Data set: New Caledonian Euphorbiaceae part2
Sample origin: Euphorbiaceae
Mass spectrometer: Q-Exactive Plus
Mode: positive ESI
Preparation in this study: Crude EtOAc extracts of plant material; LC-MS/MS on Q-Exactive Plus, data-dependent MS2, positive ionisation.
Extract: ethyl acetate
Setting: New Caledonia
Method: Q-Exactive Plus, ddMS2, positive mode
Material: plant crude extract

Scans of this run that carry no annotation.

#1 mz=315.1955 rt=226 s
mass: 297.185, y: 14.1
mass: 269.153, y: 10.4
mass: 215.107, y: 10.0
mass: 213.091, y: 11.2
mass: 203.107, y: 8.7
mass: 189.091, y: 21.3
mass: 164.079, y: 8.7
mass: 163.075, y: 100.0
mass: 135.080, y: 12.2
mass: 95.086, y: 24.4

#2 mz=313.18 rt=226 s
mass: 295.169, y: 16.4
mass: 267.174, y: 22.8
mass: 198.100, y: 12.3
mass: 197.096, y: 100.0
mass: 189.091, y: 13.7
mass: 185.096, y: 24.2
mass: 163.075, y: 51.3
mass: 135.080, y: 12.1
mass: 107.086, y: 20.4
mass: 95.086, y: 15.9

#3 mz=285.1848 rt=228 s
mass: 285.184, y: 100.0
mass: 268.177, y: 5.2
mass: 267.174, y: 37.6
mass: 253.159, y: 6.5
mass: 225.127, y: 19.3
mass: 211.111, y: 12.4
mass: 199.112, y: 6.4
mass: 197.096, y: 30.7
mass: 185.096, y: 4.9
mass: 173.096, y: 4.9

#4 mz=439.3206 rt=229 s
mass: 217.195, y: 47.3
mass: 203.179, y: 68.3
mass: 161.132, y: 56.0
mass: 147.117, y: 61.3
mass: 135.117, y: 57.7
mass: 133.101, y: 52.0
mass: 121.101, y: 67.8
mass: 109.101, y: 79.4
mass: 107.086, y: 68.4
mass: 95.086, y: 100.0

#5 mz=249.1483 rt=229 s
mass: 249.147, y: 33.3
mass: 203.143, y: 56.3
mass: 190.131, y: 12.2
mass: 189.127, y: 100.0
mass: 185.132, y: 37.9
mass: 171.116, y: 16.4
mass: 161.133, y: 18.3
mass: 133.101, y: 12.2
mass: 119.086, y: 16.7
mass: 83.050, y: 35.2

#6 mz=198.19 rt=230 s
mass: 174.985, y: 2.4
mass: 166.058, y: 29.8
mass: 165.054, y: 100.0
mass: 83.086, y: 2.0

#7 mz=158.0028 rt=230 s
mass: 146.961, y: 7.1
mass: 135.945, y: 14.3
mass: 128.951, y: 28.0
mass: 125.003, y: 92.9
mass: 117.960, y: 9.0
mass: 115.964, y: 14.8
mass: 106.992, y: 100.0
mass: 97.008, y: 27.9
mass: 78.997, y: 21.4
mass: 55.935, y: 21.8

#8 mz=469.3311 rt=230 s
mass: 189.164, y: 100.0
mass: 149.133, y: 48.5
mass: 147.117, y: 46.5
mass: 135.117, y: 100.0
mass: 133.101, y: 49.8
mass: 121.101, y: 84.8
mass: 119.086, y: 50.3
mass: 109.101, y: 53.8
mass: 107.086, y: 80.5
mass: 95.086, y: 95.6

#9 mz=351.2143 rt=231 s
mass: 351.214, y: 100.0
mass: 319.096, y: 6.9
mass: 161.059, y: 5.4
mass: 135.117, y: 5.8
mass: 121.102, y: 8.8
mass: 119.086, y: 6.0
mass: 107.086, y: 5.0
mass: 81.070, y: 12.7
mass: 79.022, y: 5.4
mass: 67.055, y: 6.4

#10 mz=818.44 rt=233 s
mass: 775.450, y: 17.6
mass: 774.448, y: 99.0
mass: 773.445, y: 100.0
mass: 350.114, y: 13.2
mass: 349.111, y: 54.2
mass: 261.055, y: 3.1
mass: 247.040, y: 6.1
mass: 245.062, y: 3.7

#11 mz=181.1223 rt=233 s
mass: 181.122, y: 48.7
mass: 163.112, y: 24.1
mass: 145.101, y: 20.5
mass: 135.117, y: 31.4
mass: 135.081, y: 24.0
mass: 125.060, y: 32.4
mass: 111.044, y: 100.0
mass: 107.086, y: 29.2
mass: 93.070, y: 20.5
mass: 55.055, y: 19.3

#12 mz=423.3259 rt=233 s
mass: 423.325, y: 57.2
mass: 377.320, y: 100.0
mass: 281.226, y: 51.5
mass: 201.164, y: 49.2
mass: 189.164, y: 51.3
mass: 135.117, y: 45.7
mass: 121.101, y: 47.4
mass: 119.086, y: 48.4
mass: 107.086, y: 56.1
mass: 95.086, y: 88.1
